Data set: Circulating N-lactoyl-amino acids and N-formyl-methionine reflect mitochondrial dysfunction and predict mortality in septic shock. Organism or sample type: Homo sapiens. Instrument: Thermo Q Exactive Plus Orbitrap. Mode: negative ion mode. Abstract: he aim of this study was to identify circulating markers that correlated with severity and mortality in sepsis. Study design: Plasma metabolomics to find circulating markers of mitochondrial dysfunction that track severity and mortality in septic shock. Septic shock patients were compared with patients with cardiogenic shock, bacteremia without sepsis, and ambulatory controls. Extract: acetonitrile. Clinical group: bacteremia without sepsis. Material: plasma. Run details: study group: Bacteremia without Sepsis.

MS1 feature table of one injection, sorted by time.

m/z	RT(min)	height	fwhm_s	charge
560.591	3.91	5.0e4	6	-
518.606	3.91	4.9e4	6	-
300.749	3.91	4.8e4	8	-
404.686	3.91	4.7e4	5	-
576.565	3.91	4.5e4	6	-
562.588	3.91	3.9e4	6	-
156.001	3.91	3.7e4	13	-
578.562	3.91	3.6e4	6	-
242.985	3.91	3.6e4	14	-
270.798	3.93	6.6e5	9	-
330.919	3.93	6.5e5	9	1
266.804	3.93	5.8e5	10	-
326.760	3.93	2.8e5	9	-
325.081	3.93	2.7e5	8	-
195.811	3.93	2.6e5	19	-
328.757	3.93	2.5e5	9	-
229.144	3.93	2.3e5	4	-
91.030	3.93	2.3e5	11	-
286.772	3.93	1.9e5	10	-
329.923	3.93	1.6e5	9	-
324.763	3.93	1.6e5	8	-
384.718	3.93	1.3e5	9	-
330.754	3.93	1.2e5	8	-
444.674	3.93	8.7e4	8	-
402.689	3.93	8.2e4	8	-
388.713	3.93	7.4e4	6	-
400.692	3.93	7.2e4	9	-
327.078	3.93	6.9e4	6	-
340.736	3.93	6.1e4	6	-
502.633	3.93	6.1e4	8	-
382.721	3.93	5.7e4	8	-
460.648	3.93	5.5e4	8	-
261.088	3.93	4.4e4	5	-
98.036	3.93	4.4e4	15	-
274.792	3.93	4.0e4	5	-
257.925	3.93	3.6e4	5	-
139.051	3.93	3.3e4	5	-
174.887	3.93	3.1e4	6	-
213.880	3.93	3.0e4	5	-
160.061	3.95	2.6e5	5	-
227.129	3.95	6.4e4	11	-
112.052	3.98	7.9e5	6	-
220.024	3.98	3.6e5	5	-
268.009	3.98	1.9e5	5	-
222.021	3.98	1.4e5	5	-
185.045	3.98	1.2e5	6	-
247.043	3.98	4.9e4	4	-
236.056	3.98	4.2e4	6	-
129.031	3.98	4.1e4	6	-
103.015	3.98	3.2e4	8	-
84.021	3.98	2.4e4	5	-
99.045	4.00	4.4e5	5	-
250.835	4.00	5.6e4	6	-
248.838	4.00	5.0e4	6	-
212.887	4.00	3.9e4	6	-
214.884	4.00	3.5e4	8	-
443.156	4.02	1.2e5	7	-
132.921	4.02	8.6e4	8	-
74.962	4.02	8.5e4	10	-
134.918	4.02	5.5e4	8	-
257.819	4.02	3.9e4	5	-
120.057	4.02	3.5e4	9	-
190.879	4.02	3.5e4	5	-
76.959	4.02	3.3e4	6	-
198.892	4.02	2.8e4	5	-
234.887	4.02	2.5e4	5	-
471.033	4.04	1.2e5	6	-
127.001	4.04	9.0e4	14	-
172.958	4.04	4.5e4	9	-
156.965	4.04	4.2e4	6	-
84.029	4.04	3.9e4	24	-
539.250	4.06	4.5e5	5	-
133.051	4.06	4.4e5	5	-
188.056	4.06	4.1e5	6	-
121.029	4.06	4.0e5	21	1
119.947	4.06	3.4e5	24	-
227.104	4.06	2.6e5	5	-
116.050	4.06	2.0e5	6	-
239.059	4.06	1.6e5	5	-
376.958	4.06	1.5e5	5	-
167.932	4.06	1.2e5	8	-
319.000	4.08	3.7e5	6	-
147.030	4.08	3.5e5	9	-
285.086	4.08	2.7e5	8	-
320.997	4.08	2.1e5	6	-
225.064	4.08	1.9e5	9	-
238.055	4.08	1.9e5	8	-
277.015	4.08	1.6e5	7	-
487.113	4.08	1.4e5	6	-
343.044	4.08	1.3e5	7	-
394.929	4.08	6.8e4	5	-
273.985	4.10	6.2e5	6	-
147.045	4.10	6.1e5	8	-
288.986	4.10	5.6e5	6	-
171.027	4.10	5.5e5	12	-
89.020	4.10	4.0e5	8	-
359.080	4.10	3.5e5	7	-
270.975	4.10	3.4e5	6	-
195.066	4.10	2.9e5	6	-
260.082	4.10	2.7e5	5	-
